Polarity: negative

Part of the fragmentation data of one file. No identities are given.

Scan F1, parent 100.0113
strong (>30%): 41.995

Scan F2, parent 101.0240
strong (>30%): 59.966

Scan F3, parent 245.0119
strong (>30%): 59.010 96.956
medium (5-30%): 61.986 103.050 119.049 147.042 165.052
weak (<5%): 166.980 185.151

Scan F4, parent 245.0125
strong (>30%): 59.011 96.958
medium (5-30%): 72.989 103.052 147.042 165.053 185.149
weak (<5%): 61.985 119.047

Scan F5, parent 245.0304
strong (>30%): 59.012
medium (5-30%): 78.957 95.045 96.965 98.000 148.974 166.983 208.938 226.948
weak (<5%): 61.981 67.050 77.034 113.058 116.945 129.041 138.916 139.040 156.936 183.028 185.141

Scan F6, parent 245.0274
strong (>30%): 59.013 99.003
medium (5-30%): 78.958 116.069 136.960 166.976 185.145 208.941

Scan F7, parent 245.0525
strong (>30%): 41.997 59.010 96.955 105.012 113.033 113.040 147.039 148.971

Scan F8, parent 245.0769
strong (>30%): 59.011 185.155
medium (5-30%): 41.994 61.985 148.969 166.082 180.986 208.932

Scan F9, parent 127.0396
strong (>30%): 41.996 43.999
medium (5-30%): 41.000 42.993 42.999 44.994 55.015 59.010 61.989 63.987 79.951

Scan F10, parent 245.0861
strong (>30%): 59.011 78.957 138.928 147.066 148.962 156.936
medium (5-30%): 124.018 166.982 208.935 226.942
weak (<5%): 57.973 97.007 120.050 132.056 174.943 185.149 211.096

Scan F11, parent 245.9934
strong (>30%): 60.008 61.986 65.994 144.038 144.054 190.034 233.154

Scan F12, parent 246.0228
strong (>30%): 40.016 61.985
medium (5-30%): 84.007 84.018 89.017
weak (<5%): 42.000 45.990 186.154

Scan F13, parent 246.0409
strong (>30%): 94.975 128.069
medium (5-30%): 45.990 59.009 61.985 72.005 76.967 119.973 121.967 150.001 183.023 185.156 186.156

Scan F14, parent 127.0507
strong (>30%): 41.997

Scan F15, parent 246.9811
strong (>30%): 59.011

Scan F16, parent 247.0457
strong (>30%): 78.956
medium (5-30%): 59.009 73.026 95.047 97.067 99.006 111.007 141.051 148.960 156.933 158.939 185.044
weak (<5%): 55.017 85.025 96.970 117.015 123.043 140.919 167.031 174.952

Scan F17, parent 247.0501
strong (>30%): 103.036 157.121
medium (5-30%): 59.012 61.984 178.012

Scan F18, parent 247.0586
strong (>30%): 110.970 138.051
medium (5-30%): 57.030 59.009 61.982 79.952 92.018 96.954 108.040 109.048 110.048 112.968 136.011 139.052 140.061 154.939 184.049 226.019 226.025

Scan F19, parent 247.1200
strong (>30%): 41.995 122.066 175.011
medium (5-30%): 59.008 61.986 73.027 81.034 103.051 140.039 154.940 165.053 187.130

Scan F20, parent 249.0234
strong (>30%): 71.011 115.001 133.013
medium (5-30%): 72.989 89.020
weak (<5%): 87.005

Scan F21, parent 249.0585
strong (>30%): 59.009 157.119 205.153 220.144 249.059
medium (5-30%): 61.983 68.991 79.952 80.961 96.959 160.027 164.077 185.088 192.072 205.164

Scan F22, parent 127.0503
strong (>30%): 44.995 59.010
medium (5-30%): 40.998 41.994 79.955

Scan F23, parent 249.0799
strong (>30%): 185.002
medium (5-30%): 41.996 59.011 61.982 79.952 80.963 85.023 133.061 157.117 173.974 177.994 184.000 185.059 192.008 205.162 220.146 221.154 249.079

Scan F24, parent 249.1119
strong (>30%): 59.010 61.985 73.026 81.947 134.030 134.040 157.122 163.071 185.002 205.149

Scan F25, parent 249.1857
strong (>30%): 184.998
medium (5-30%): 79.954 81.951 138.051 219.168
weak (<5%): 148.052 177.992 183.996 217.156

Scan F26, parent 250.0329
strong (>30%): 61.987 147.042
medium (5-30%): 40.017 45.990 59.009 72.989 103.054 104.058 119.046 148.051 165.048 165.059 178.047 205.118 218.121 220.144 220.157 234.106 235.123

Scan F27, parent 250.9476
strong (>30%): 59.011

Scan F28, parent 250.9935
strong (>30%): 59.012 78.956 96.970
medium (5-30%): 62.960 80.959 178.919

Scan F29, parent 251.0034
strong (>30%): 59.012 188.981
medium (5-30%): 102.048 129.017 155.010 160.972 188.937
weak (<5%): 56.990 72.992 100.999 101.022 120.973 122.962 128.028 136.934 219.114

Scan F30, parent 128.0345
strong (>30%): 45.990

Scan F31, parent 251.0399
strong (>30%): 59.012
medium (5-30%): 95.018 101.008 119.035 131.018 147.028 191.042

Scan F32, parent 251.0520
strong (>30%): 59.011 111.017
medium (5-30%): 41.995 44.995 57.030 61.983 103.037 155.012 161.038 162.983 179.000 219.115

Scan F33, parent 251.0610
strong (>30%): 59.011 111.016
medium (5-30%): 41.996 44.998 57.031 103.043 155.007
weak (<5%): 56.989 85.021 236.115

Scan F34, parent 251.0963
strong (>30%): 59.011
medium (5-30%): 44.995 61.987 76.965 79.955 80.959 96.956 120.956 125.059 235.116

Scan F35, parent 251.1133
strong (>30%): 59.011
medium (5-30%): 44.995 68.993 72.993

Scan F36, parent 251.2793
strong (>30%): 59.011 122.035 147.028 162.038 190.035 192.048
medium (5-30%): 95.022 119.035 120.016 150.027 174.038 191.041
weak (<5%): 41.012 92.022 107.021 149.044 164.057

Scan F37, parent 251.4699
strong (>30%): 59.013
medium (5-30%): 41.995 78.960 110.028 116.933 198.906

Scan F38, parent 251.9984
strong (>30%): 59.010 61.984 124.012 167.022
medium (5-30%): 41.994 45.991 46.994 64.955 69.006 96.016 97.022 116.933 119.029 122.028 147.030 150.043 155.943 162.010 162.039 167.042 190.001 192.054

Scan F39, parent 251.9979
strong (>30%): 46.994 59.010 94.976 134.028
medium (5-30%): 46.999 60.012 141.954

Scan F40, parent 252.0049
strong (>30%): 59.010 61.984 124.012 167.022
medium (5-30%): 41.994 45.991 46.994 64.955 69.006 96.016 97.022 116.933 119.029 122.028 147.030 150.043 155.943 162.010 162.039 167.042 190.001 192.054

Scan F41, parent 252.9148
strong (>30%): 78.954 96.956
medium (5-30%): 59.009 61.014 157.115

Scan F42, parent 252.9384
strong (>30%): 59.011 78.956
medium (5-30%): 94.025 96.959 121.027 137.057 138.919 138.974 148.959 154.972 156.932 174.937 194.896

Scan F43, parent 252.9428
strong (>30%): 59.010 61.986 198.949
medium (5-30%): 42.995 94.922 146.981

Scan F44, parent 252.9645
strong (>30%): 61.986 147.028 190.034
medium (5-30%): 59.011 119.032
weak (<5%): 89.022 92.024 148.013

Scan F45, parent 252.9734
strong (>30%): 61.986 147.028 190.034
medium (5-30%): 59.011 119.032
weak (<5%): 89.022 92.024 148.013

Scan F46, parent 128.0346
strong (>30%): 41.995 45.991

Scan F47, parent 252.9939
strong (>30%): 59.013 78.956
medium (5-30%): 96.963 157.121 174.932

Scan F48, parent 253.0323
strong (>30%): 61.984 147.028 190.034
medium (5-30%): 119.032 148.015
weak (<5%): 59.010 92.021

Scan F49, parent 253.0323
strong (>30%): 61.984 147.028 190.034
medium (5-30%): 119.032 148.015
weak (<5%): 59.010 92.021

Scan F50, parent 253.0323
strong (>30%): 61.984 147.028 190.034
medium (5-30%): 119.032 148.015
weak (<5%): 59.010 92.021

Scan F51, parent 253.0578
strong (>30%): 41.997 150.031
medium (5-30%): 59.011 65.013 95.022 122.034 123.020 225.023
weak (<5%): 157.121

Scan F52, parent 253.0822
strong (>30%): 157.122
medium (5-30%): 45.990 59.010 113.092 115.075 147.025 157.082 165.089 214.919 221.052 253.080
weak (<5%): 54.914 55.016 69.030 71.048 80.912 96.953 121.025 139.077 155.105 160.059 190.041

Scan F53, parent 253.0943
strong (>30%): 59.012 78.957 154.970
medium (5-30%): 96.963 138.923 216.906

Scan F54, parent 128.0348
strong (>30%): 45.988

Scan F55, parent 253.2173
strong (>30%): 150.031 157.119
medium (5-30%): 41.996 44.995 57.970 59.011 61.987 79.028 80.962 92.991 95.023 96.955 103.050 115.073 122.031 123.023 126.024 146.981 148.040 157.078 190.028 214.915

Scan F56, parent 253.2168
strong (>30%): 41.997 59.011 150.026 253.217
medium (5-30%): 61.982 65.010 81.034 83.048 95.022 107.013 122.029 123.012 149.010 149.056 157.123 193.036

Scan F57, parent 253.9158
strong (>30%): 98.953 178.880
medium (5-30%): 78.954 96.959

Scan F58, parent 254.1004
strong (>30%): 61.987 130.084 148.022 191.037
medium (5-30%): 41.996 93.026 120.037 147.028 158.079 172.097 191.050 234.063

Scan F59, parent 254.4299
strong (>30%): 59.012 61.988 151.030 154.945 157.125 158.121 183.999 237.215 237.226
medium (5-30%): 41.996 60.013 79.954 83.048 85.024 94.975 169.986 190.990 200.951 240.065

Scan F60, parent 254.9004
strong (>30%): 178.882
medium (5-30%): 78.955 100.930 103.000 154.944 172.950 196.891

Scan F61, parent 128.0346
strong (>30%): 45.988

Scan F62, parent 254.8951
strong (>30%): 78.956 178.882
medium (5-30%): 59.011 116.924 136.941 154.944 196.889 233.158
weak (<5%): 100.930 134.973 136.964 162.884 172.952 233.166

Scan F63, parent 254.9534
strong (>30%): 78.956 154.944
medium (5-30%): 59.010 96.967 103.001 136.932 236.894
weak (<5%): 72.987 76.967 87.006 116.923 120.964 138.972 176.915 176.930
